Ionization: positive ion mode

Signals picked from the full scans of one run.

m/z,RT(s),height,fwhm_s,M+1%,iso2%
139.990,515,2.2e1,11,-,-
140.958,515,6.1e0,3,-,-
130.009,515,7.1e0,4,-,-
100.012,516,9.1e0,5,-,-
124.956,516,7.1e0,6,-,-
127.973,516,5.1e0,6,-,-
144.951,516,3.0e0,4,-,-
102.094,516,4.1e0,8,-,-
291.190,516,3.0e0,5,-,-
157.084,517,4.1e0,6,-,-
159.966,518,1.3e1,13,-,-
113.016,518,9.1e0,4,-,-
113.064,518,4.1e0,7,-,-
163.998,518,4.1e0,6,-,-
184.990,518,1.1e1,5,-,-
110.020,519,3.4e1,77,-,-
195.916,519,5.1e0,3,-,-
171.997,520,1.8e1,14,-,-
111.983,520,2.3e1,7,-,-
145.935,520,1.6e1,6,-,-
503.249,520,2.0e0,4,-,-
101.007,521,2.0e0,3,-,-
149.954,521,6.6e0,8,-,-
130.013,522,1.0e1,5,-,-
147.969,522,7.1e0,5,-,-
165.982,522,6.1e0,6,-,-
503.249,522,2.0e0,4,-,-
228.208,522,3.0e0,5,-,-
112.960,523,1.8e1,4,-,-
126.963,523,4.5e0,6,-,-
100.961,523,4.1e0,3,-,-
101.503,523,4.1e0,5,-,-
167.990,523,3.0e0,3,-,-
110.519,525,3.0e0,3,-,-
143.964,525,1.6e1,5,-,-
100.510,526,2.5e1,29,-,-
114.974,526,1.2e1,14,-,-
111.528,526,1.5e1,3,-,-
156.971,527,1.3e1,9,-,-
131.973,527,4.1e0,4,-,-
102.020,527,5.1e0,5,-,-
102.094,528,7.1e0,5,-,-
334.253,528,7.1e0,4,-,-
113.021,528,1.0e1,4,-,-
115.969,529,1.8e1,7,-,-
100.012,529,7.1e0,10,-,-
116.984,529,2.0e0,4,-,-
137.989,530,6.1e0,6,-,-
109.022,530,4.1e0,3,-,-
241.891,530,1.7e1,5,-,-
111.522,531,1.9e1,7,-,-
169.984,531,1.5e1,5,-,-
153.983,531,9.1e0,3,-,-
113.023,531,1.1e1,5,-,-
254.914,531,4.1e0,3,-,-
276.194,531,2.0e0,5,-,-
154.991,532,2.5e1,5,-,-
143.966,532,1.8e1,5,-,-
242.895,532,3.6e0,6,-,-
139.992,533,1.8e1,5,-,-
112.524,533,1.0e1,6,-,-
102.015,533,7.8e0,3,-,-
171.154,534,3.0e0,4,-,-
109.528,534,3.0e0,4,-,-
391.307,535,4.1e0,5,-,-
102.130,535,4.1e0,7,-,-
124.962,536,8.1e0,6,-,-
171.998,537,1.5e1,8,20,-
169.983,538,1.5e1,4,-,-
154.997,539,1.6e1,4,-,-
449.282,539,2.0e0,7,-,-
126.959,539,5.1e0,4,-,-
114.021,539,3.0e0,6,-,-
208.947,540,4.1e0,6,-,-
155.980,540,5.1e0,7,-,-
147.072,540,5.1e0,5,-,-
467.253,540,5.1e0,5,-,-
409.167,541,3.8e1,12,-,-
105.073,541,2.9e1,12,-,-
115.969,541,1.7e1,11,-,-
404.219,541,1.5e1,3,-,-
145.962,541,6.1e0,4,-,-
101.506,541,3.0e0,5,-,-
257.184,541,2.0e0,3,-,-
121.067,541,2.2e1,6,14,-
168.992,542,2.0e0,5,-,-
143.964,542,2.1e1,3,-,-
147.971,542,7.1e0,6,-,-
101.069,542,7.1e0,4,-,-
114.081,542,4.1e0,3,-,-
488.096,542,3.0e0,2,-,-
419.224,543,1.9e1,10,-,-
139.992,544,1.9e1,4,-,-
267.128,544,1.8e1,6,-,-
141.000,544,9.6e0,8,-,-
486.099,544,8.1e0,3,-,-
142.966,544,7.1e0,4,-,-
112.966,544,1.2e1,10,-,-
258.910,544,8.1e0,7,-,-
204.974,545,3.0e0,5,-,-
